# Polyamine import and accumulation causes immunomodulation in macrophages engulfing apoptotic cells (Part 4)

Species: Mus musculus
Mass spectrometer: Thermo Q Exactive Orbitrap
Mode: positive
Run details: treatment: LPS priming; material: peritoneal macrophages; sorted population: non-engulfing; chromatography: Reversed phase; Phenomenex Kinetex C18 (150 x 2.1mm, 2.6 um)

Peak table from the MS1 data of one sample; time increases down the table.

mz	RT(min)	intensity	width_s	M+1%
114.022	4.63	1.3e5	6	-
149.023	4.63	7.8e4	9	-
144.138	4.63	7.6e4	9	-
197.153	4.63	6.8e4	10	-
123.092	4.63	6.3e4	3	-
329.917	4.63	6.2e4	3	-
113.096	4.63	6.0e4	13	-
129.055	4.63	6.0e4	6	-
115.964	4.64	9.6e5	2	-
141.952	4.64	1.1e5	7	-
176.952	4.64	7.3e4	5	-
246.861	4.64	7.2e4	2	-
178.975	4.64	7.1e4	10	-
163.940	4.64	7.1e4	8	-
181.993	4.64	6.0e4	2	-
226.011	4.64	7.7e4	4	-
155.070	4.65	7.7e4	12	-
112.510	4.65	7.1e4	2	-
211.169	4.65	6.1e4	3	-
136.953	4.65	1.1e5	17	-
91.025	4.65	9.0e4	13	-
99.514	4.65	8.7e4	7	-
100.059	4.65	6.0e4	1	-
124.039	4.66	1.3e5	3	-
168.919	4.66	9.4e4	25	-
98.517	4.66	8.3e4	9	-
141.979	4.67	7.9e4	6	-
320.883	4.68	7.1e4	6	-
161.973	4.68	7.1e4	8	-
167.982	4.68	6.2e4	3	-
122.068	4.68	7.2e4	9	-
113.968	4.69	1.4e5	6	-
160.116	4.69	6.5e4	6	-
168.998	4.70	5.7e4	5	-
183.981	4.70	7.0e4	5	-
226.011	4.70	6.9e4	3	-
105.017	4.70	6.5e4	3	-
276.026	4.70	5.4e4	4	-
125.964	4.71	1.7e5	13	-
154.985	4.71	9.3e4	11	-
175.090	4.71	7.2e4	9	-
140.071	4.71	7.9e4	17	-
181.993	4.71	6.6e4	6	-
184.989	4.71	6.5e4	4	-
177.956	4.71	5.0e4	3	-
114.022	4.72	9.3e4	4	-
164.070	4.72	5.9e4	2	-
141.952	4.73	8.9e4	3	-
191.001	4.73	6.6e4	12	-
135.530	4.73	5.5e4	2	-
137.082	4.73	4.8e4	2	-
142.122	4.74	5.7e4	6	-
113.961	4.74	1.3e5	8	-
282.910	4.74	6.0e4	4	-
98.517	4.75	5.9e4	4	-
116.018	4.75	5.1e4	2	-
90.009	4.75	1.2e5	3	-
153.956	4.75	5.4e4	2	-
141.953	4.76	1.0e5	11	-
160.965	4.76	7.6e4	6	-
396.902	4.76	7.2e4	7	-
117.103	4.76	4.8e4	3	-
108.537	4.76	7.0e4	3	-
197.117	4.76	5.8e4	6	-
73.085	4.77	4.6e4	3	-
118.032	4.78	4.9e4	3	-
158.117	4.78	4.9e4	5	-
114.021	4.78	9.3e4	2	-
160.116	4.78	6.9e4	6	-
253.010	4.78	6.5e4	2	-
111.067	4.78	6.5e4	8	-
295.896	4.78	5.1e4	2	-
176.952	4.78	5.1e4	4	-
183.981	4.79	7.8e4	4	-
82.023	4.79	5.0e4	2	-
226.011	4.80	5.6e4	10	-
114.961	4.80	5.0e4	2	-
99.514	4.80	5.5e4	2	-
113.968	4.81	1.3e5	8	-
141.964	4.81	7.9e4	9	-
178.975	4.81	6.2e4	4	-
187.959	4.81	6.0e4	5	-
167.982	4.81	5.7e4	5	-
109.065	4.81	5.1e4	6	-
102.038	4.81	4.6e4	2	-
288.918	4.82	6.5e4	10	-
85.048	4.82	6.3e4	9	-
282.910	4.82	5.9e4	5	-
176.952	4.82	5.8e4	4	-
255.943	4.82	5.6e4	2	-
110.017	4.83	1.3e5	2	-
119.014	4.83	7.7e4	3	-
184.485	4.84	6.7e4	6	-
253.010	4.84	6.4e4	3	-
85.060	4.84	4.8e4	2	-
90.009	4.84	1.1e5	5	-
97.065	4.84	6.2e4	2	-
195.138	4.84	5.1e4	2	-
116.018	4.85	6.2e4	4	-
82.066	4.85	5.3e4	5	-
